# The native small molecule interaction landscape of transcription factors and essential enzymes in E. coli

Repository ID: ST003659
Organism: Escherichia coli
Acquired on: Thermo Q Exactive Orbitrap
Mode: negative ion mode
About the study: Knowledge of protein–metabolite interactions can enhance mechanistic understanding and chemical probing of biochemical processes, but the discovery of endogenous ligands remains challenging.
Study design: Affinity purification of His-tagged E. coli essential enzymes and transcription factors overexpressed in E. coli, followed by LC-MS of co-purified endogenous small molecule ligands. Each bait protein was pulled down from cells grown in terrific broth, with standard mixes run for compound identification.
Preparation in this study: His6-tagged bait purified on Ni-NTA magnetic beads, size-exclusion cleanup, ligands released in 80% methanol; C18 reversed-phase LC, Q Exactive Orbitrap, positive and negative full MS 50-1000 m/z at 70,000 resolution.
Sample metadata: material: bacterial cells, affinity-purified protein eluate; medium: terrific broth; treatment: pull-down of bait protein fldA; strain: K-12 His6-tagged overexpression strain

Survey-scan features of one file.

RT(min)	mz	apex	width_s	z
5.26	173.117	4.2e4	371	-
5.26	290.893	4.1e4	29	-
5.26	196.894	2.8e4	15	-
5.26	351.860	2.6e4	37	-
5.26	193.086	2.6e4	207	-
5.26	179.034	2.2e4	252	-
5.26	207.050	2.1e4	215	-
5.26	359.207	1.8e4	6	-
5.26	157.013	1.7e4	47	-
5.26	204.087	1.6e4	19	-
5.29	217.853	9.4e4	23	-
5.29	256.846	7.4e4	18	-
5.29	368.870	3.1e4	24	-
5.29	113.034	3.1e4	332	-
5.29	146.045	2.5e4	325	-
5.29	355.176	1.8e4	10	-
5.29	233.066	1.6e4	17	-
5.29	210.113	1.5e4	27	-
5.29	211.170	1.4e4	29	-
5.29	199.043	1.3e4	15	-
5.31	125.899	5.5e4	11	-
5.31	218.851	2.6e4	20	-
5.31	131.053	1.9e4	239	-
5.31	127.014	1.7e4	108	-
5.31	343.139	1.5e4	27	-
5.33	240.087	5.2e4	15	-
5.33	214.858	4.5e4	24	-
5.33	178.843	3.7e4	24	-
5.33	171.977	3.1e4	203	-
5.33	278.828	2.2e4	23	-
5.33	299.113	1.9e4	125	-
5.35	116.962	2.5e4	8	-
5.35	314.033	1.6e4	13	-
5.35	181.013	1.5e4	9	-
5.35	341.288	1.5e4	20	-
5.35	170.035	1.5e4	11	-
5.35	311.150	1.5e4	8	-
5.35	250.144	1.5e4	14	-
5.35	133.065	1.4e4	11	-
5.37	116.894	3.0e4	50	-
5.37	337.796	1.9e4	18	-
5.39	338.795	1.9e4	17	-
5.39	144.102	1.9e4	14	-
5.39	116.042	1.5e4	17	-
5.41	331.283	2.2e4	300	-
5.41	340.794	1.9e4	19	-
5.41	300.810	1.9e4	20	-
5.41	154.013	1.5e4	11	-
5.43	143.914	1.8e4	158	-
5.43	117.044	1.7e4	18	-
5.45	119.052	1.1e5	50	-
5.45	156.920	5.9e4	56	-
5.45	138.909	2.1e4	36	-
5.45	109.028	1.7e4	23	-
5.45	145.068	1.6e4	13	-
5.45	193.910	1.6e4	14	-
5.45	194.977	1.4e4	8	-
5.48	178.902	8.5e4	52	-
5.48	200.173	2.7e4	304	-
5.48	185.111	2.6e4	194	-
5.48	189.127	1.6e4	23	-
5.48	188.100	1.6e4	8	-
5.48	211.170	1.4e4	8	-
5.50	162.048	2.2e4	86	-
5.50	241.870	2.1e4	39	-
5.50	237.134	1.7e4	92	-
5.50	343.175	1.5e4	13	-
5.52	179.074	1.1e5	6	-
5.52	215.164	6.3e4	9	-
5.52	177.055	2.0e4	275	-
5.52	283.191	1.6e4	19	-
5.54	125.899	6.4e4	20	-
5.54	228.160	1.8e4	19	-
5.54	144.073	1.8e4	39	-
5.54	233.191	1.8e4	23	-
5.56	299.186	2.6e4	42	-
5.56	325.293	2.4e4	307	-
5.56	135.047	1.8e4	6	-
5.56	355.176	1.5e4	9	-
5.60	166.043	5.3e4	46	-
5.60	207.102	1.4e4	6	-
5.60	135.080	1.4e4	8	-
5.62	277.144	7.4e4	8	-
5.62	281.139	1.7e4	42	-
5.62	262.852	1.6e4	31	-
5.65	269.175	2.0e4	57	-
5.65	350.838	1.7e4	9	-
5.65	144.974	1.7e4	24	-
5.67	156.012	3.2e4	350	-
5.67	150.008	2.4e4	84	-
5.67	127.002	1.8e4	50	-
5.69	244.874	5.5e4	48	-
5.69	284.867	4.4e4	43	-
5.69	390.831	2.2e4	28	-
5.69	234.932	2.1e4	27	-
5.69	341.160	1.8e4	24	-
5.69	227.056	1.7e4	25	-
5.69	249.097	1.7e4	9	-
5.69	237.134	1.5e4	9	-
5.71	118.028	2.1e4	222	-
5.71	190.954	2.1e4	29	-
5.71	221.117	1.8e4	39	-
5.73	180.988	6.9e4	19	-
5.73	334.896	4.9e4	28	-
5.73	140.977	1.9e4	28	-
5.73	257.239	1.8e4	79	-
5.75	210.040	1.9e4	42	-
5.75	341.288	1.8e4	10	-
5.77	163.078	2.0e4	22	-
5.79	368.870	1.9e4	14	-
5.79	150.956	1.5e4	22	-
5.79	210.931	1.5e4	9	-
5.82	125.899	7.1e4	14	-
5.82	160.083	3.6e4	20	-
5.82	161.063	2.6e4	37	-
5.82	231.050	1.5e4	14	-
5.82	202.108	1.4e4	25	-
5.82	118.941	1.4e4	18	-
5.84	228.931	1.1e5	33	-
5.84	400.867	3.1e4	25	-
5.84	294.903	2.9e4	31	-
5.84	389.181	1.9e4	20	-
5.84	187.115	1.7e4	25	-
5.86	122.966	6.1e4	39	-
5.86	188.938	5.0e4	33	-
5.86	184.967	3.2e4	37	-
5.86	254.103	2.1e4	6	-
5.86	233.924	1.7e4	13	-
5.86	157.013	1.6e4	13	-
5.86	221.066	1.5e4	11	-
5.86	190.980	1.5e4	17	-
5.86	154.964	1.4e4	15	-
5.86	174.961	1.4e4	9	-
5.88	293.175	1.7e4	101	-
5.88	263.113	1.6e4	36	-
5.88	219.050	1.6e4	5	-
5.88	223.097	1.5e4	17	-
5.90	133.065	1.8e4	11	-
5.90	116.042	1.3e4	8	-
5.92	147.080	2.4e4	17	-
5.92	166.956	1.9e4	25	-
5.92	387.202	1.8e4	44	-
5.94	237.113	3.6e4	37	-
5.94	311.223	2.4e4	5	-
5.96	174.949	1.7e4	14	-
5.96	237.134	1.7e4	10	-
5.96	285.171	1.5e4	11	-
6.01	125.899	7.4e4	15	-
6.01	271.191	4.3e4	11	-
6.01	169.069	2.2e4	46	-
6.01	209.118	1.6e4	18	-
6.03	311.150	1.6e4	33	-
6.05	137.096	1.8e4	18	-
6.07	242.103	1.6e4	15	-
6.09	257.239	1.7e4	20	-
6.11	156.943	4.1e4	183	-
6.11	298.943	3.0e4	24	-
6.11	433.244	2.3e4	17	-
6.11	230.945	1.9e4	27	-
6.11	130.991	1.7e4	10	-
6.11	227.985	1.6e4	11	-
6.13	166.993	5.4e4	10	-
6.13	169.122	3.1e4	346	-
6.13	153.966	2.5e4	172	-
6.13	139.050	2.2e4	270	-
6.13	195.050	2.1e4	38	-
6.13	189.127	1.9e4	23	-
6.13	330.308	1.6e4	14	-
6.15	270.207	6.3e4	5	-
6.15	175.024	4.3e4	90	-
6.15	165.091	2.1e4	176	-
6.15	249.098	1.9e4	20	-
6.15	219.050	1.8e4	21	-
6.15	225.185	1.7e4	24	-
6.18	235.953	8.5e4	33	-
6.18	191.019	7.7e4	38	-
6.18	135.029	6.2e4	203	-
6.18	294.982	5.1e4	8	-
6.18	208.934	4.8e4	21	-
6.18	191.055	4.5e4	209	-
6.18	118.997	4.4e4	24	-
6.18	163.024	4.3e4	172	-
6.18	368.870	3.1e4	13	-
6.18	176.935	2.3e4	10	-
6.18	188.092	2.3e4	43	-
6.18	293.124	1.9e4	24	-
6.18	233.066	1.9e4	33	-
6.18	221.066	1.9e4	14	-
6.18	318.801	1.8e4	8	-
6.18	204.087	1.8e4	14	-
6.18	269.077	1.8e4	17	-
6.20	327.181	7.4e4	9	-
6.20	297.170	3.4e4	54	-
6.20	234.157	2.5e4	263	-
6.20	152.985	2.5e4	150	-
6.20	251.128	2.2e4	13	-
6.20	135.047	1.7e4	9	-
6.20	226.108	1.5e4	9	-
6.22	196.894	4.7e4	14	-
6.22	116.070	4.2e4	210	-
6.22	112.998	3.5e4	337	-
6.22	313.238	2.2e4	9	-
6.22	281.139	1.8e4	32	-
6.24	270.904	5.8e4	58	-
6.24	403.197	2.0e4	11	-
6.26	196.884	2.4e4	15	-
6.26	302.985	1.8e4	44	-
6.28	158.089	2.3e4	292	-
6.28	131.053	1.9e4	25	-
6.30	372.808	4.6e4	61	-
6.30	399.762	3.3e4	45	-
6.30	396.762	3.1e4	49	-
6.30	109.028	1.9e4	29	-
6.30	167.107	1.8e4	23	-
6.32	236.979	1.1e5	8	-
6.32	274.880	7.5e4	50	-
6.32	241.976	6.9e4	69	-
6.32	398.761	4.9e4	49	-
6.32	286.002	4.6e4	66	-
6.32	270.888	4.4e4	67	-
6.32	397.762	4.3e4	55	-
6.32	394.764	3.4e4	49	-
6.32	402.764	2.6e4	19	-
6.32	161.035	2.5e4	169	-
6.32	158.992	1.9e4	90	-
6.32	292.836	1.9e4	11	-
6.32	269.077	1.8e4	6	-
6.32	212.092	1.8e4	11	-
6.32	247.118	1.6e4	16	-
6.34	214.859	7.1e4	66	-
6.34	255.196	6.8e4	54	-
6.34	300.018	3.3e4	56	-
6.34	197.902	2.7e4	36	-
6.34	307.155	2.5e4	10	-
6.34	181.050	2.2e4	261	-
6.36	256.846	6.4e4	66	-
6.36	315.181	2.4e4	29	-
6.36	491.285	1.9e4	9	-
6.39	125.899	6.6e4	14	-
6.39	130.086	5.1e4	272	-
6.39	337.796	4.8e4	55	-
6.39	369.300	4.2e4	9	-
6.39	336.795	2.9e4	44	-
6.39	133.067	2.3e4	11	-
6.39	357.228	1.9e4	10	-
6.39	371.207	1.6e4	15	-
6.41	285.207	3.1e4	39	-
6.41	261.222	2.5e4	246	-
6.41	360.743	2.3e4	10	-
6.41	195.029	1.7e4	14	-
6.43	400.762	5.8e4	57	-
6.43	338.795	5.5e4	54	-
6.43	342.798	3.1e4	45	-
6.43	172.105	2.7e4	340	-
6.43	152.070	2.1e4	221	-
6.45	218.104	6.4e4	10	-
6.45	116.894	3.6e4	66	-
6.45	249.149	2.6e4	319	-
6.47	236.105	1.1e5	5	-
6.47	221.154	7.5e4	5	-
6.47	125.899	7.4e4	10	-
6.47	209.154	4.1e4	20	-
6.47	150.055	2.5e4	257	-
6.47	195.138	2.5e4	67	-
6.47	318.848	2.4e4	36	-
6.47	221.117	2.3e4	11	-
6.47	162.981	2.3e4	11	-
6.49	225.149	4.3e4	71	-
6.49	218.852	4.2e4	62	-
6.49	258.818	2.7e4	49	-
6.49	131.016	2.7e4	211	-
6.49	269.175	2.3e4	21	-
6.49	162.076	2.1e4	9	-
6.49	260.851	1.8e4	6	-
6.51	183.138	3.8e4	78	-
6.51	144.102	3.3e4	10	-
6.51	163.087	3.2e4	332	-
6.51	151.987	3.0e4	183	-
6.51	134.046	2.4e4	236	-
6.53	295.155	4.8e4	10	-
6.53	128.070	2.3e4	300	-
6.53	267.160	2.0e4	9	-
6.53	165.091	1.9e4	17	-
6.55	147.083	5.3e4	34	-
6.55	339.796	3.9e4	52	-
6.55	176.894	2.8e4	54	-
6.57	262.976	1.1e5	6	-
6.57	340.795	7.7e4	54	-
6.57	241.870	6.0e4	64	-
6.57	341.233	5.3e4	14	-
6.57	241.180	4.3e4	75	-
6.57	393.101	4.3e4	7	-
6.57	397.186	4.1e4	6	-
6.57	329.124	2.6e4	14	-
6.57	177.094	2.3e4	20	-
6.57	257.175	2.0e4	14	-
6.57	133.068	1.9e4	9	-
6.59	344.979	1.1e5	7	-
6.59	329.233	1.9e4	8	-
6.61	411.347	4.8e4	6	-
6.61	217.180	4.5e4	9	-
6.61	293.124	2.7e4	10	-
6.61	243.872	2.1e4	25	-
6.61	162.018	2.1e4	20	-
6.61	144.054	1.9e4	23	-
6.63	170.995	3.7e4	202	-
6.63	235.133	3.1e4	335	-
6.66	355.204	9.9e4	8	-
6.66	260.818	4.7e4	80	-
6.66	301.038	2.8e4	25	-
6.68	325.238	4.4e4	7	-
6.68	334.797	3.9e4	54	-
6.68	143.914	2.5e4	21	-
6.68	463.291	2.3e4	10	-
6.70	133.065	3.2e4	7	-
6.70	227.985	3.0e4	27	-
6.72	197.154	5.3e4	10	-
6.72	399.275	4.0e4	9	-
6.72	315.254	3.9e4	10	-
6.72	187.112	3.9e4	5	-
6.72	211.170	2.3e4	11	-
6.74	341.196	2.3e4	26	-
6.76	146.992	3.5e4	64	-
6.76	194.988	2.8e4	49	-
6.76	145.031	2.7e4	253	-
6.76	139.002	2.6e4	255	-
6.76	161.035	2.5e4	25	-
6.78	250.144	5.2e4	16	-
6.78	150.956	2.4e4	12	-
6.80	383.280	6.3e4	17	-
6.80	453.394	5.5e4	5	-
6.80	327.254	4.8e4	7	-
6.80	235.871	3.6e4	56	-
6.80	242.867	2.7e4	40	-
6.82	286.976	6.1e4	5	-
6.82	248.080	4.0e4	7	-
6.82	380.032	3.6e4	29	-
6.82	191.111	3.3e4	21	-
6.82	257.066	2.7e4	55	-
6.82	188.092	2.4e4	17	-
6.82	229.127	2.1e4	24	-
6.84	194.071	1.1e5	9	-
6.84	177.040	8.8e4	16	-
6.84	262.818	6.3e4	90	-
6.86	179.055	9.7e4	10	-
6.86	426.967	7.0e4	7	-
6.86	270.215	3.1e4	30	-
6.86	358.993	2.6e4	16	-
6.88	167.037	7.8e4	10	-
6.88	150.008	3.1e4	7	-
6.88	365.269	2.5e4	5	-
6.90	475.246	6.9e4	5	-
6.90	244.997	4.0e4	14	-
6.90	158.045	3.9e4	97	-
6.90	387.311	3.7e4	5	-
6.90	245.154	3.4e4	6	-
6.90	162.913	3.1e4	62	-
6.90	185.111	2.6e4	17	-
6.90	173.099	2.6e4	15	-
6.90	144.054	2.5e4	17	-
6.93	161.099	6.5e4	26	-
6.93	353.269	2.7e4	7	-
6.95	316.935	6.2e4	5	-
6.95	225.185	4.7e4	6	-
6.95	212.165	4.7e4	9	-
6.95	431.228	3.2e4	22	-
6.95	135.080	2.3e4	9	-
6.97	115.919	8.7e4	65	-
6.97	314.939	7.3e4	5	-
6.97	367.285	5.6e4	10	-
6.97	116.961	3.7e4	68	-
6.97	169.069	2.8e4	36	-
6.97	283.228	2.7e4	9	-
6.97	295.228	2.5e4	7	-
6.99	118.931	1.0e5	70	-
6.99	277.181	5.4e4	14	-
6.99	205.071	5.1e4	225	-
6.99	385.296	4.9e4	16	-
6.99	256.819	4.8e4	69	-
6.99	205.126	4.5e4	25	-
6.99	209.081	3.2e4	131	-
6.99	299.186	2.7e4	6	-
6.99	137.096	2.2e4	10	-
7.01	441.322	4.9e4	5	-
7.01	167.850	4.6e4	79	-
7.01	293.124	3.8e4	26	-
7.01	261.819	3.1e4	50	-
7.01	145.031	2.8e4	9	-
7.01	247.118	2.5e4	7	-
7.03	249.149	4.9e4	28	-
7.03	298.246	4.2e4	27	-
7.05	151.057	5.5e4	31	-
7.05	243.196	2.9e4	7	-
7.05	140.985	2.9e4	173	-
7.07	425.327	6.3e4	15	-
7.09	264.820	3.1e4	32	-
7.11	369.301	6.7e4	10	-
7.11	196.097	4.2e4	48	-
7.11	239.201	2.9e4	9	-
7.11	359.207	2.7e4	12	-
